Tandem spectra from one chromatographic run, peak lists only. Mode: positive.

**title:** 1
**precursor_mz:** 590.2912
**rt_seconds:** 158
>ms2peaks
- 155.0822,999
- 127.0872,886
- 244.1300,691
- 590.2891,649
- 380.1877,336
- 245.1337,256
- 543.2881,235
- 508.2503,207
- 513.7620,199
- 226.1212,197
- 411.2075,191
- 541.2493,163
- 513.2478,161
- 372.2236,153
- 545.2780,153
- 363.1623,151
- 582.2711,148
- 354.1784,144
- 527.2930,142
- 369.1307,140
- 152.0553,139
- 561.7788,136

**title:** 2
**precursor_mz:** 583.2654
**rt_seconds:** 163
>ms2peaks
- 244.1295,999
- 380.1992,449
- 245.1243,287
- 155.0819,237
- 252.1335,216
- 508.2450,185
- 483.7667,177
- 269.1589,172
- 205.1174,170
- 87.0588,158
- 147.0820,158
- 438.2721,150
- 224.1030,145
- 186.0787,143
- 479.2345,141
- 284.1678,139
- 549.2611,139
- 129.1030,135
- 353.1503,135
- 358.1741,135
- 243.1502,133
- 175.0900,131

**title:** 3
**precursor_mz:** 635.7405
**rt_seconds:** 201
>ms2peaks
- 537.7593,999
- 587.2495,540
- 586.7490,456
- 538.2653,356
- 445.7430,293
- 266.1268,262
- 341.1761,253
- 411.7639,247
- 507.2445,247
- 608.6930,225
- 452.2827,222
- 127.0871,215
- 499.2443,215
- 541.3049,212
- 231.0906,209
- 285.1070,209
- 463.1357,206
- 539.2580,206
- 432.9739,203
- 501.7437,203
- 575.3939,203
- 175.1163,197

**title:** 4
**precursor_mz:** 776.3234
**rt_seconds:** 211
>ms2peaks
- 279.1328,999
- 336.1530,924
- 155.0808,500
- 413.1823,455
- 556.2399,436
- 136.0777,429
- 337.1620,425
- 278.1126,395
- 127.0866,330
- 776.3240,279
- 498.1958,266
- 280.1360,253
- 221.0891,227
- 538.2292,213
- 193.0962,204
- 104.9918,183
- 441.1797,176
- 281.1400,168
- 191.9105,166
- 414.1875,162
- 484.2480,153
- 101.0694,151

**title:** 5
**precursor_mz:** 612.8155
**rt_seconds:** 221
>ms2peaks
- 229.1542,999
- 355.1642,251
- 226.1192,235
- 227.1071,169
- 583.3156,166
- 389.1820,146
- 230.1578,145
- 341.1943,126
- 447.2056,114
- 197.1325,101
- 446.2065,101
- 186.1274,98
- 335.1647,98
- 132.8475,95
- 400.2043,95
- 160.0427,90
- 325.1848,90
- 265.1287,88
- 423.2217,88
- 523.2847,88
- 356.1578,86
- 544.2455,86

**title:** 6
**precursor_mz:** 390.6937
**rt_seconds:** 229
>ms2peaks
- 324.1729,999
- 333.1808,464
- 276.1637,329
- 390.6934,257
- 383.1934,232
- 290.1610,201
- 302.1802,191
- 324.6756,186
- 325.1765,183
- 338.1708,165
- 302.1469,151
- 333.7247,145
- 235.1344,133
- 384.2017,133
- 285.1708,132
- 356.1914,130
- 249.1333,123
- 266.7365,122
- 297.1573,120
- 348.6698,120
- 105.0711,118
- 237.1357,118

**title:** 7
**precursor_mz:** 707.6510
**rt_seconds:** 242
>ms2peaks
- 642.0002,999
- 642.3262,768
- 707.6534,649
- 674.6507,601
- 674.9875,547
- 675.3243,262
- 642.6618,246
- 636.3290,197
- 675.6663,191
- 669.6525,185
- 642.9982,169
- 434.7438,165
- 627.6735,163
- 636.9952,151
- 648.6868,133
- 613.3013,130
- 640.3094,128
- 603.9783,122
- 195.0708,121
- 557.6439,119
- 649.3250,119
- 643.9615,118

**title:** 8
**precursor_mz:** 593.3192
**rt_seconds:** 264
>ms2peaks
- 277.1176,999
- 249.1213,437
- 120.0790,427
- 235.1194,416
- 399.2585,265
- 86.1001,238
- 552.2511,215
- 278.1267,180
- 398.1787,171
- 562.3117,155
- 207.1294,151
- 321.0125,144
- 399.1776,142
- 478.2513,142
- 133.1077,133
- 410.9129,133
- 455.7681,128
- 274.1442,124
- 526.7471,123
- 455.2632,119
- 511.2706,117
- 514.7666,117

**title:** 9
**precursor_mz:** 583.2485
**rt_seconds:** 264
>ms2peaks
- 303.1198,999
- 304.1181,200
- 189.1090,128
- 417.9666,116
- 145.0674,110
- 201.0888,97
- 90.9614,95
- 188.8603,90
- 311.2541,90
- 399.0399,90
- 110.0706,89
- 556.8859,87
- 157.1313,86
- 281.1031,84
- 345.1493,84
- 435.1065,84
- 176.0540,82
- 499.9682,81
- 187.1078,79
- 441.0772,79
- 226.9779,76
- 466.0533,76

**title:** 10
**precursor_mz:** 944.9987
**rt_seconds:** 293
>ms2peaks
- 944.9965,999
- 126.0606,788
- 107.9681,614
- 736.3898,614
- 173.1280,605
- 695.6845,605
- 785.0772,586
- 855.3496,586
- 176.0620,577
- 136.0783,568
- 582.9528,559
- 293.1584,550
- 366.1639,550
- 768.3020,550
- 135.0078,513
- 772.7496,513
- 630.9483,504
- 573.3025,495
- 611.7278,486
- 734.8959,486
- 168.0391,477
- 846.0322,477

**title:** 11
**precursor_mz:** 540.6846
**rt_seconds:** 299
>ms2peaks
- 160.0432,999
- 333.0956,401
- 259.0758,318
- 483.1810,220
- 106.0658,193
- 80.0554,190
- 310.1782,190
- 249.0925,188
- 260.0720,186
- 201.0691,175
- 178.0847,166
- 174.0552,164
- 223.1043,164
- 114.0360,159
- 205.1345,159
- 413.1783,159
- 151.0905,155
- 333.1567,148
- 208.1062,146
- 405.1629,146
- 115.9578,143
- 240.1127,143

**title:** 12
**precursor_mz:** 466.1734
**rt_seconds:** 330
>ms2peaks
- 393.0880,999
- 337.0239,868
- 394.0874,395
- 338.0243,144
- 66.0234,131
- 285.0597,115
- 260.9937,111
- 163.0213,110
- 239.0418,110
- 172.9448,108
- 339.0458,106
- 391.1373,106
- 191.0301,102
- 145.0601,101
- 151.0122,101
- 412.1024,101
- 314.0871,99
- 423.3320,99
- 138.0644,97
- 125.9824,95
- 188.0143,93
- 369.0908,92

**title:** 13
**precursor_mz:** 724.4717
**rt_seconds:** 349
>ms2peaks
- 437.1907,999
- 438.1975,489
- 310.2694,177
- 441.1968,114
- 439.2020,88
- 437.8143,75
- 445.8789,72
- 91.0506,69
- 378.3678,69
- 249.1288,66
- 232.9860,63
- 273.0461,63
- 319.7672,63
- 176.0566,59
- 353.0083,58
- 353.3296,57
- 129.1007,51
- 356.8508,51
- 362.8504,51
- 311.2813,50
- 515.2946,50
- 280.9898,49

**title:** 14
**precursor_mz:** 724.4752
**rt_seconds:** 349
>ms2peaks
- 437.1930,999
- 438.1953,412
- 441.2027,125
- 310.2689,113
- 439.1966,111
- 558.8297,57
- 249.1136,47
- 326.0721,47
- 523.1717,47
- 229.1183,46
- 299.9258,44
- 436.5300,44
- 332.8120,43
- 346.1509,43
- 201.1168,42
- 356.7607,42
- 377.1893,41
- 437.2585,41
- 619.8024,41
- 468.9589,41
- 625.9694,40
- 712.5105,40

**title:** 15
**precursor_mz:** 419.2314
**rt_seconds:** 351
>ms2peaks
- 189.0306,999
- 245.0920,220
- 132.1062,129
- 321.1372,123
- 91.0714,113
- 129.0984,109
- 225.9727,107
- 120.0867,102
- 246.1052,100
- 141.0185,99
- 256.9454,99
- 94.9206,90
- 391.1689,85
- 143.0322,83
- 352.1386,83
- 332.1668,79
- 313.0980,76
- 417.2830,76
- 91.0543,70
- 251.1314,65
- 135.0031,63
- 305.1573,63

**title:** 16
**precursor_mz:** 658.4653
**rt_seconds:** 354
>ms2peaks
- 244.2627,999
- 437.1964,266
- 245.2674,259
- 161.0149,71
- 241.1457,71
- 302.9735,67
- 219.1637,62
- 343.0475,59
- 337.1015,57
- 406.9413,57
- 200.2299,55
- 48.0507,55
- 228.1324,55
- 565.2485,53
- 299.1140,52
- 264.8375,51
- 91.0392,50
- 337.8538,50
- 101.0693,49
- 172.0441,48
- 379.9548,48
- 441.1900,48

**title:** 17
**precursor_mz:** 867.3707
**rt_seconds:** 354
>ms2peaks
- 453.1655,999
- 454.1714,233
- 455.1672,149
- 456.1540,75
- 437.1966,57
- 200.2159,42
- 416.2169,42
- 515.2133,41
- 574.0306,40
- 173.1305,39
- 278.1646,39
- 259.0624,39
- 413.7103,39
- 438.1989,39
- 455.2887,37
- 599.0789,37
- 453.4836,36
- 493.9149,36
- 627.0242,35
- 222.1373,34
- 452.9250,34
- 486.0516,34

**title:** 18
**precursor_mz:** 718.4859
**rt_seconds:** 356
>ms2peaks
- 304.2834,999
- 305.2893,307
- 304.3181,198
- 437.1940,182
- 134.0232,68
- 262.9225,63
- 306.2909,63
- 452.0241,60
- 137.0875,57
- 269.1445,57
- 175.0583,56
- 437.1396,54
- 142.9537,53
- 234.1069,53
- 263.1224,52
- 571.2903,52
- 198.8960,51
- 432.0350,51
- 241.1086,50
- 129.1006,49
- 256.2670,49
- 307.1537,49

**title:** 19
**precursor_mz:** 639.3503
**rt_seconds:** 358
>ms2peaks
- 437.1920,999
- 438.1963,245
- 439.1983,201
- 163.0010,107
- 417.3003,95
- 406.4842,86
- 168.0315,84
- 241.0931,84
- 303.1203,84
- 468.9200,84
- 502.0460,83
- 203.0697,76
- 163.1102,73
- 362.9033,73
- 290.1029,72
- 280.9698,71
- 520.2747,71
- 438.2501,67
- 637.4205,65
- 394.0797,64
- 455.9165,64
- 470.1865,64

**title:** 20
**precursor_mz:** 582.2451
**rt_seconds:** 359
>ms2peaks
- 437.1910,999
- 438.1969,731
- 439.1979,339
- 291.9579,152
- 297.1505,132
- 389.8410,132
- 365.1258,129
- 370.8994,123
- 286.2693,116
- 322.9208,114
- 383.1699,114
- 314.1505,109
- 323.1494,109
- 328.9608,107
- 472.2362,107
- 168.0340,105
- 384.2290,105
- 394.7903,105
- 303.1222,103
- 152.0718,100
- 173.0363,100
- 418.9913,100

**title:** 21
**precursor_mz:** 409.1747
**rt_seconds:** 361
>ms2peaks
- 409.1726,999
- 176.0224,89
- 201.9976,80
- 272.0419,74
- 215.0252,67
- 109.1030,62
- 357.2415,58
- 213.9538,57
- 241.8995,57
- 255.9936,57
- 171.0860,55
- 117.9096,53
- 327.8371,50
- 339.2108,46
- 252.9746,45
- 306.0818,41
- 309.1255,39
- 375.7430,36
- 175.0111,35
- 407.2342,30
- 273.0625,28

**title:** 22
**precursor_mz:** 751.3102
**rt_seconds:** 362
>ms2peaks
- 437.1922,999
- 337.1050,665
- 438.1973,578
- 184.0741,225
- 713.3391,130
- 669.2574,114
- 439.2041,113
- 452.0372,113
- 526.8752,108
- 596.1030,108
- 135.0032,106
- 455.1999,105
- 502.8308,105
- 497.2653,103
- 539.1842,100
- 365.1414,99
- 303.1267,97
- 339.1516,97
- 409.1703,95
- 335.9019,94
- 339.2402,92
- 140.0642,91

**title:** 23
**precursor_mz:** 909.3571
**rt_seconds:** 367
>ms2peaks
- 437.1919,999
- 438.1964,281
- 495.1500,160
- 499.1589,100
- 491.1291,66
- 439.1992,54
- 311.2596,52
- 497.1500,34
- 493.1359,33
- 494.2547,30
- 370.0574,29
- 455.2018,29
- 496.2559,28
- 479.1991,26
- 440.2041,26
- 145.0505,25
- 285.0428,25
- 415.2088,25
- 270.8658,24
- 496.1563,24
- 496.2835,24
- 498.9787,24

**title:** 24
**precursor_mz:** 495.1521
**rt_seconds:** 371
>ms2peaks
- 437.1910,999
- 438.2002,371
- 303.1187,215
- 439.1960,181
- 116.9918,117
- 195.0492,99
- 189.0351,96
- 98.9759,90
- 311.2645,89
- 364.9131,87
- 403.1844,87
- 135.0862,83
- 213.0503,82
- 437.2819,72
- 252.1183,71
- 462.9727,71
- 369.1748,69
- 259.1135,66
- 335.9599,66
- 283.0896,65
- 343.1247,65
- 338.0254,62

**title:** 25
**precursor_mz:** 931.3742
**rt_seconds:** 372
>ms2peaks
- 517.1730,999
- 518.1742,135
- 519.1684,128
- 437.1891,100
- 167.0818,72
- 169.1334,71
- 93.0434,70
- 98.0268,69
- 254.1296,69
- 119.0856,66
- 135.1138,64
- 228.8924,59
- 466.7054,59
- 518.2449,59
- 137.0757,58
- 518.3308,58
- 850.1004,57
- 223.0921,56
- 438.0135,56
- 293.0048,55
- 204.1365,54
- 386.9573,54

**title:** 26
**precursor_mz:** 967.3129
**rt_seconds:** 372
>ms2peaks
- 437.1898,999
- 438.1978,414
- 437.2831,115
- 439.1833,115
- 225.1306,107
- 260.1479,107
- 793.0722,106
- 492.1576,104
- 438.1300,103
- 453.1656,103
- 954.6053,103
- 119.0866,101
- 551.1541,100
- 555.2352,95
- 494.8160,93
- 436.1101,86
- 379.0017,84
- 743.2336,84
- 135.0006,83
- 561.2236,83
- 140.0663,80
- 573.1587,80

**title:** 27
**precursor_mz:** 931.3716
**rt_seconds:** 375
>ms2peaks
- 517.1693,999
- 518.1725,258
- 437.1935,246
- 438.1906,130
- 176.0749,73
- 519.1649,60
- 120.0822,56
- 518.2490,56
- 159.0808,55
- 383.2708,55
- 536.9883,54
- 204.1304,53
- 360.8459,52
- 84.0416,49
- 519.2410,49
- 735.0190,49
- 242.1497,47
- 516.3006,47
- 340.9737,46
- 276.1356,43
- 462.9168,43
- 496.7238,43

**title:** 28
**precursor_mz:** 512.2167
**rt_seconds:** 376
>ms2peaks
- 181.0260,999
- 313.1167,967
- 495.1902,847
- 369.1812,819
- 439.1279,626
- 127.0158,599
- 283.1120,400
- 496.1916,384
- 227.0460,260
- 209.0573,233
- 370.1855,219
- 199.0399,184
- 440.1334,162
- 83.0488,158
- 179.0470,157
- 228.0514,153
- 195.0458,141
- 257.0544,131
- 314.1241,130
- 258.0620,111
- 496.3036,110
- 179.1247,105

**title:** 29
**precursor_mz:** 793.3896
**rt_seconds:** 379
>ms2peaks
- 437.1929,999
- 438.1951,266
- 439.2006,195
- 184.0761,183
- 379.1841,133
- 606.5509,132
- 605.5497,117
- 374.1109,95
- 679.1467,95
- 109.1071,94
- 376.8914,94
- 149.0594,92
- 608.5701,91
- 604.5212,83
- 415.2158,77
- 582.0696,77
- 237.1279,75
- 379.2964,75
- 379.2344,72
- 379.1570,69
- 557.2238,69
- 603.3341,67

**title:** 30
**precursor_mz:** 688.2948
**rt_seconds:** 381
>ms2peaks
- 437.1926,999
- 438.1969,400
- 272.2955,203
- 273.2998,148
- 439.2068,145
- 274.0822,91
- 119.0878,88
- 273.8383,77
- 423.3036,76
- 597.1052,74
- 139.1317,67
- 307.1190,67
- 266.3148,66
- 363.1572,66
- 274.1218,64
- 333.0261,62
- 440.9145,62
- 517.3046,61
- 395.0354,59
- 325.9753,56
- 192.1528,55
- 222.1403,55

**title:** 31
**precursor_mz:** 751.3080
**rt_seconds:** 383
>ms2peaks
- 437.1932,999
- 337.1041,659
- 438.1975,234
- 338.1059,100
- 339.1136,52
- 439.1950,47
- 338.3009,37
- 184.0714,35
- 335.2195,31
- 440.2014,30
- 337.1568,27
- 337.2352,27
- 298.6909,24
- 337.2686,24
- 291.9102,23
- 748.6359,23
- 340.3096,23
- 71.0937,22
- 605.1660,22
- 135.0030,22
- 336.7144,22
- 338.1563,21

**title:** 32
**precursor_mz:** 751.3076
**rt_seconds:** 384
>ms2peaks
- 437.1939,999
- 337.1048,979
- 338.1088,311
- 438.1954,255
- 338.3048,76
- 439.2032,73
- 184.0737,55
- 437.2772,53
- 339.1122,49
- 335.2055,46
- 336.7182,41
- 339.2568,40
- 128.1402,37
- 119.0914,36
- 292.9880,32
- 140.1488,32
- 259.7699,31
- 336.1223,31
- 321.1728,31
- 120.0823,30
- 439.2519,30
- 173.0965,30

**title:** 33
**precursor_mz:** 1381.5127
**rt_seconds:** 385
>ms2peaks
- 437.1937,999
- 438.1927,493
- 553.1124,426
- 547.0919,349
- 556.1026,253
- 549.1055,215
- 551.0806,173
- 557.1511,169
- 548.0864,160
- 965.3198,158
- 437.3027,142
- 549.1863,140
- 505.3833,133
- 890.3504,129
- 964.5450,127
- 545.4147,122
- 934.4027,115
- 373.3152,111
- 557.0922,111
- 439.2337,109
- 514.1353,109
- 552.1327,107

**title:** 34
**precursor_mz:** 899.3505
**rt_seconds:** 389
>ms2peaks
- 437.1936,999
- 438.1966,165
- 485.1412,114
- 483.2602,112
- 464.1638,94
- 856.9964,79
- 439.1943,75
- 355.0660,73
- 128.0370,72
- 408.0956,72
- 416.2034,72
- 404.8033,67
- 437.2484,66
- 308.0224,64
- 404.1237,64
- 407.0943,64
- 590.1412,63
- 222.9591,62
- 471.1663,62
- 437.2952,61
- 440.2016,61
- 486.0523,61

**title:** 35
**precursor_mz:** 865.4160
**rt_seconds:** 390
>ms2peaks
- 451.2064,999
- 453.1696,761
- 452.2107,301
- 451.1615,146
- 125.1316,138
- 437.1913,126
- 358.0950,110
- 337.1162,93
- 359.0360,93
- 452.1385,93
- 454.1652,93
- 435.7414,92
- 551.0610,90
- 296.0244,88
- 430.2316,88
- 605.5498,88
- 655.3524,88
- 341.3010,87
- 438.2305,87
- 659.7158,87
- 417.2153,85
- 174.0576,84

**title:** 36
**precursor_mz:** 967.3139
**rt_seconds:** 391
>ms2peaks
- 437.1924,999
- 438.1959,243
- 513.1293,230
- 549.2032,111
- 196.0830,102
- 320.6887,97
- 551.1393,97
- 246.1196,94
- 334.1953,88
- 512.1172,88
- 513.4282,88
- 135.0023,86
- 319.3693,86
- 639.0080,85
- 275.0865,83
- 557.1526,79
- 514.1176,77
- 550.0908,76
- 415.2200,75
- 143.0870,70
- 427.1406,70
- 711.5136,70

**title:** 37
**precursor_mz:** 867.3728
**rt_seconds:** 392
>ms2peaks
- 453.1653,999
- 451.2031,617
- 452.2099,384
- 437.1967,313
- 454.1647,242
- 452.1651,160
- 451.1498,152
- 542.3207,151
- 438.1927,149
- 452.1498,146
- 253.1263,111
- 750.3724,100
- 197.2509,98
- 455.1837,97
- 483.2899,89
- 566.1844,86
- 453.2327,83
- 217.0470,82
- 349.0453,82
- 454.2174,76
- 392.2783,75
- 605.5429,75

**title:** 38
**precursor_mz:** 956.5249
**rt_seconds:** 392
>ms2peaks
- 542.3202,999
- 543.3217,461
- 437.1852,175
- 438.1829,154
- 136.0769,131
- 483.2437,115
- 547.0956,100
- 511.1186,88
- 486.6564,87
- 423.0212,83
- 233.1923,82
- 484.2497,79
- 104.1090,75
- 424.9245,74
- 954.3604,74
- 376.1899,73
- 491.1312,73
- 512.9189,73
- 666.3594,73
- 712.8127,73
- 541.2219,71
- 222.8785,70

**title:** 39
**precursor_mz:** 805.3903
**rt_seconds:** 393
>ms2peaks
- 437.1918,999
- 393.2009,268
- 438.1957,217
- 391.1916,172
- 392.1833,107
- 184.0774,85
- 394.2092,84
- 104.1082,79
- 203.1437,78
- 290.1339,77
- 304.9703,74
- 162.0485,73
- 370.3108,73
- 438.2519,71
- 136.0841,69
- 186.1359,69
- 193.0497,67
- 393.1622,65
- 254.1747,60
- 338.1174,60
- 361.2850,59
- 388.2460,59

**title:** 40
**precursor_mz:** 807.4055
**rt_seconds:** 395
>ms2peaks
- 437.1936,999
- 438.1991,523
- 184.0737,130
- 393.2103,87
- 371.7312,77
- 326.7765,75
- 393.2535,75
- 437.2562,74
- 277.7241,70
- 439.2037,70
- 397.1842,69
- 393.1653,67
- 492.1676,66
- 222.1553,63
- 563.1952,63
- 314.9972,61
- 678.1428,61
- 721.2029,61
- 391.1807,60
- 249.0506,59
- 250.8042,59
- 213.9773,58

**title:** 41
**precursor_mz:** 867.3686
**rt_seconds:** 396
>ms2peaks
- 453.1657,999
- 437.1920,422
- 451.2068,354
- 438.1954,267
- 455.1690,212
- 452.2125,206
- 454.1753,153
- 313.2728,150
- 280.9902,138
- 699.8963,131
- 279.2335,123
- 456.1847,117
- 606.5471,115
- 417.0249,114
- 451.3953,114
- 364.8681,108
- 386.3484,108
- 542.3233,106
- 669.8030,106
- 313.0140,100
- 342.3082,100
- 436.2398,100

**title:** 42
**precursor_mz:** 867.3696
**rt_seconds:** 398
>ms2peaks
- 453.1640,999
- 454.1675,416
- 437.1936,285
- 455.1688,117
- 438.1982,86
- 437.2613,84
- 455.2406,74
- 456.1739,66
- 451.1982,57
- 147.0759,50
- 386.3011,50
- 361.2277,48
- 120.0824,46
- 295.2313,44
- 392.2824,43
- 781.0548,41
- 587.1404,40
- 754.5552,40
- 313.2704,40
- 502.7235,40
- 439.2089,39
- 695.3171,39

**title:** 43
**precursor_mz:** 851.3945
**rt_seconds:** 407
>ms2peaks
- 184.0751,999
- 437.1964,464
- 524.2606,208
- 233.1317,178
- 355.2191,173
- 484.9478,171
- 185.1335,158
- 556.1215,151
- 383.0066,146
- 537.1870,146
- 135.0019,143
- 189.0461,143
- 437.2398,143
- 568.3484,143
- 848.6332,141
- 380.8931,138
- 684.3423,138
- 185.0848,135
- 289.1388,135
- 322.1890,135
- 763.5646,135
- 250.9236,130

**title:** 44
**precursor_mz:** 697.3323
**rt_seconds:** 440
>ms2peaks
- 419.1835,999
- 420.1856,428
- 693.4852,172
- 301.1377,168
- 695.4788,125
- 210.0491,104
- 421.1910,100
- 694.4758,100
- 97.0687,94
- 251.1660,89
- 241.8190,87
- 315.6815,87
- 419.3194,84
- 479.3037,83
- 245.1504,78
- 418.2022,74
- 103.0393,73
- 135.0044,73
- 191.0273,69
- 319.1559,69
- 237.0420,68
- 405.1825,68

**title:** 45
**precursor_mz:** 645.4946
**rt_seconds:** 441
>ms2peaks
- 133.0860,999
- 177.1130,653
- 89.0582,646
- 459.2800,547
- 460.2760,480
- 301.1393,393
- 135.0031,294
- 221.1361,289
- 364.2798,272
- 134.0876,241
- 365.1343,237
- 415.2521,234
- 283.1666,173
- 344.0127,173
- 371.2199,163
- 366.1502,159
- 486.1435,159
- 161.1208,154
- 265.1613,154
- 531.2597,151
- 168.0366,144
- 206.0807,144

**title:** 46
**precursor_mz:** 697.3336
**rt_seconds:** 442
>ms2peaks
- 419.1823,999
- 420.1849,330
- 301.1400,260
- 693.4690,98
- 694.4919,98
- 695.4794,84
- 420.0622,72
- 146.0242,71
- 245.0913,71
- 550.6920,71
- 461.8911,68
- 288.1728,65
- 337.2656,64
- 497.9521,60
- 399.2106,59
- 436.9034,59
- 88.0334,57
- 302.8281,57
- 423.2911,55
- 175.0320,54
- 216.9328,51
- 424.8836,51

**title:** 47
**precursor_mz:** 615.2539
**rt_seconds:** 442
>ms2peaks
- 337.1042,999
- 338.1078,313
- 335.1770,135
- 340.1082,85
- 373.1847,85
- 334.9732,84
- 336.1312,81
- 338.2024,81
- 336.2952,77
- 301.1369,75
- 339.2033,75
- 132.9850,73
- 134.0232,73
- 363.1987,73
- 296.9210,69
- 463.1609,69
- 339.0605,68
- 233.9883,67
- 427.2019,64
- 227.1935,61
- 296.1678,61
- 339.2545,61

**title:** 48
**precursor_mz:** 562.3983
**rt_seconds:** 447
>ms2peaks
- 562.3985,999
- 419.1774,515
- 337.1002,339
- 283.0963,213
- 167.0438,205
- 437.1988,199
- 151.0114,193
- 168.0350,193
- 180.1206,193
- 164.9279,191
- 559.5441,185
- 152.0595,182
- 415.8680,179
- 281.1330,176
- 135.0037,168
- 325.2111,168
- 420.1931,162
- 134.0899,159
- 231.0571,157
- 280.9931,157
- 285.9028,157
- 559.3795,157

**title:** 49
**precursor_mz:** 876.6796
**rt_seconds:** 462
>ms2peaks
- 184.0729,999
- 184.1124,252
- 185.0832,198
- 90.1065,193
- 428.8634,188
- 211.0385,170
- 117.9138,162
- 146.9843,162
- 604.5258,162
- 812.6119,157
- 162.0507,155
- 400.8885,152
- 136.0699,149
- 298.8182,149
- 310.1887,147
- 494.2240,147
- 603.5438,147
- 793.5039,144
- 816.5836,144
- 794.6130,142
- 91.0714,139
- 448.8093,139

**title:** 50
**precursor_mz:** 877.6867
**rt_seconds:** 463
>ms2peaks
- 184.0718,999
- 185.0746,189
- 690.6337,127
- 414.7785,121
- 835.6599,119
- 167.1180,110
- 360.0047,110
- 260.9440,108
- 353.0121,108
- 814.5687,106
- 558.7970,104
- 591.6143,104
- 426.0853,102
- 480.2316,100
- 473.3210,98
- 623.8228,98
- 307.2689,94
- 375.2923,94
- 751.5223,94
- 178.1148,93
- 268.1216,93
- 398.0876,93

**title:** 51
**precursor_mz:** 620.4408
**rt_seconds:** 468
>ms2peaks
- 620.4408,999
- 539.0914,144
- 177.1177,121
- 178.1210,121
- 223.1428,112
- 290.2113,112
- 361.9988,109
- 158.0271,107
- 394.6798,100
- 306.9727,93
- 365.1449,93
- 511.7852,91
- 133.9818,89
- 237.0146,89
- 270.9641,88
- 280.8932,88
- 540.1259,88
- 363.0662,86
- 309.8948,84
- 337.1051,84
- 616.8810,84
- 222.9112,82

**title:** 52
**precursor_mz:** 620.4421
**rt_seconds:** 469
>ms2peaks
- 620.4422,999
- 418.2714,106
- 562.0532,103
- 304.2168,101
- 391.1805,98
- 234.9472,96
- 201.0521,95
- 308.1788,88
- 123.1117,87
- 617.9625,85
- 217.1582,84
- 413.9770,84
- 411.7595,82
- 457.9136,82
- 606.8889,82
- 578.1050,80
- 247.9315,79
- 338.1131,77
- 614.7004,77
- 231.0631,76
- 494.5113,74
- 553.6021,69

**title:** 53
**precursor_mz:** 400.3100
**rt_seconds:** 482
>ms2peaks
- 400.3131,999
- 109.1092,503
- 231.0783,457
- 111.1389,437
- 210.0491,384
- 227.1725,377
- 176.0592,344
- 195.9715,344
- 283.3171,344
- 175.0189,324
- 311.2890,324
- 233.0891,318
- 231.1055,304
- 398.4880,304
- 160.0879,291
- 340.2365,285
- 134.9984,271
- 177.9900,271
- 224.0136,258
- 227.0647,258
- 303.1706,205
- 343.1983,205

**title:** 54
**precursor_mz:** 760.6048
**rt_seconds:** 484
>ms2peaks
- 184.0719,999
- 216.1282,151
- 185.0657,142
- 177.1091,125
- 255.9202,123
- 190.0202,119
- 307.1501,117
- 548.3524,117
- 242.9609,111
- 132.8451,110
- 371.3167,110
- 375.8698,108
- 442.1965,108
- 134.0899,106
- 473.1306,106
- 250.9191,102
- 309.1916,102
- 618.5752,102
- 135.0931,100
- 545.8973,100
- 549.3476,96
- 701.4051,96

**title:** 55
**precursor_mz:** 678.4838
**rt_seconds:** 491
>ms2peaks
- 678.4828,999
- 242.8526,177
- 132.9888,172
- 198.8539,149
- 234.9532,149
- 86.0951,139
- 123.1183,136
- 134.9984,136
- 226.9479,134
- 373.7416,124
- 577.0587,124
- 676.4241,124
- 384.9034,121
- 473.7925,121
- 568.1870,119
- 178.0191,116
- 345.2304,111
- 462.2799,111
- 631.2372,111
- 191.9406,108
- 337.1122,106
- 353.2621,106

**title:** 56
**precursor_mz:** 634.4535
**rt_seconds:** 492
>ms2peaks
- 634.4548,999
- 189.0650,188
- 291.9270,169
- 162.0151,166
- 596.9974,161
- 497.9029,154
- 315.9427,151
- 184.0826,146
- 323.0812,139
- 134.0162,134
- 260.1094,134
- 572.7589,134
- 297.1639,131
- 456.1920,131
- 304.7959,126
- 400.0090,126
- 376.9263,121
- 297.2805,119
- 418.2548,119
- 445.6853,119
- 427.1234,117
- 168.0416,107

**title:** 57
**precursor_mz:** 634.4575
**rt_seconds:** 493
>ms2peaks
- 634.4595,999
- 337.1011,156
- 284.8649,137
- 160.0450,129
- 632.1163,129
- 131.0094,121
- 516.3008,113
- 599.0929,111
- 630.8574,111
- 479.1643,109
- 90.9803,107
- 140.0696,105
- 339.2250,103
- 162.0556,101
- 212.1111,96
- 316.1725,96
- 330.8924,96
- 618.6394,96
- 407.3501,94
- 282.9223,92
- 371.2438,92
- 178.1172,90

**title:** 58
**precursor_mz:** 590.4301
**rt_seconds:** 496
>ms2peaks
- 590.4300,999
- 337.1069,304
- 120.0096,107
- 132.9896,102
- 310.3009,102
- 339.3022,93
- 306.9727,85
- 579.2290,85
- 528.0665,83
- 543.8560,83
- 147.0181,82
- 562.0204,78
- 176.0619,77
- 520.2431,77
- 584.5710,77
- 588.5574,74
- 177.0498,72
- 418.3366,70
- 229.2688,69
- 322.1212,69
- 329.7402,66
- 335.2863,66

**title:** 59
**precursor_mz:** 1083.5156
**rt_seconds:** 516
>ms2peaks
- 553.2560,999
- 554.2546,624
- 531.2693,252
- 555.2601,193
- 768.5777,170
- 532.2857,146
- 659.2925,144
- 935.6660,144
- 712.3344,131
- 119.0868,127
- 397.1968,127
- 551.1953,125
- 556.2801,117
- 426.0927,115
- 343.2200,113
- 623.1615,113
- 161.0449,111
- 270.9867,107
- 553.3276,107
- 479.1771,105
- 835.6661,105
- 847.5749,105

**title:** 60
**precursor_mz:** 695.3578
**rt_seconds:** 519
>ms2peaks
- 581.2453,999
- 637.3038,872
- 553.2560,474
- 582.2477,321
- 692.3164,300
- 659.2739,296
- 525.1797,278
- 393.0837,249
- 583.2401,247
- 638.3081,231
- 634.3228,190
- 693.3383,165
- 640.2997,157
- 240.0479,147
- 691.3067,147
- 469.1181,145
- 693.2986,135
- 552.2419,129
- 167.1051,125
- 124.0908,123
- 163.0671,118
- 166.1044,114

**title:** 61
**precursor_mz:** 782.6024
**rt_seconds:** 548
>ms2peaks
- 184.0747,999
- 423.3456,380
- 782.6081,245
- 203.0245,162
- 146.9796,152
- 447.3453,152
- 162.9707,146
- 138.0575,135
- 293.9690,133
- 381.0330,133
- 641.5784,133
- 452.8405,131
- 189.1638,127
- 423.3846,127
- 261.2156,125
- 621.8384,125
- 256.8149,123
- 769.6248,121
- 270.9839,119
- 366.3084,119
- 180.9782,117
- 302.2958,113

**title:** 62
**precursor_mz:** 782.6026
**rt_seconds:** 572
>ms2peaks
- 184.0738,999
- 339.2906,416
- 337.2722,337
- 587.5359,241
- 446.3831,171
- 643.5961,166
- 263.2420,164
- 329.8669,155
- 605.5509,155
- 185.0758,150
- 195.0017,150
- 479.1173,150
- 218.9315,148
- 375.9745,146
- 513.7393,146
- 157.0940,141
- 342.7827,139
- 338.2707,137
- 624.3099,137
- 146.9796,132
- 415.8442,132
- 294.1464,130

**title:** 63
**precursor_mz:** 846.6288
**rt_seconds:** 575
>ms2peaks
- 184.0734,999
- 146.9818,163
- 787.5621,151
- 86.0983,139
- 788.5543,139
- 515.8132,135
- 232.9464,122
- 397.3568,115
- 412.0660,115
- 635.5798,105
- 287.9803,102
- 124.9981,98
- 844.6049,98
- 776.5884,94
- 233.0162,92
- 617.6017,92
- 717.4587,92
- 842.4846,92
- 337.9631,90
- 664.5541,90
- 346.0176,87
- 449.2220,87

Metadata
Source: Homo sapiens
MS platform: maXis
Method: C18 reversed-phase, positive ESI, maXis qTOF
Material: mouth rinse
Project: Cross Sectional CF Sputum Samples
Tags: cystic fibrosis, sputum
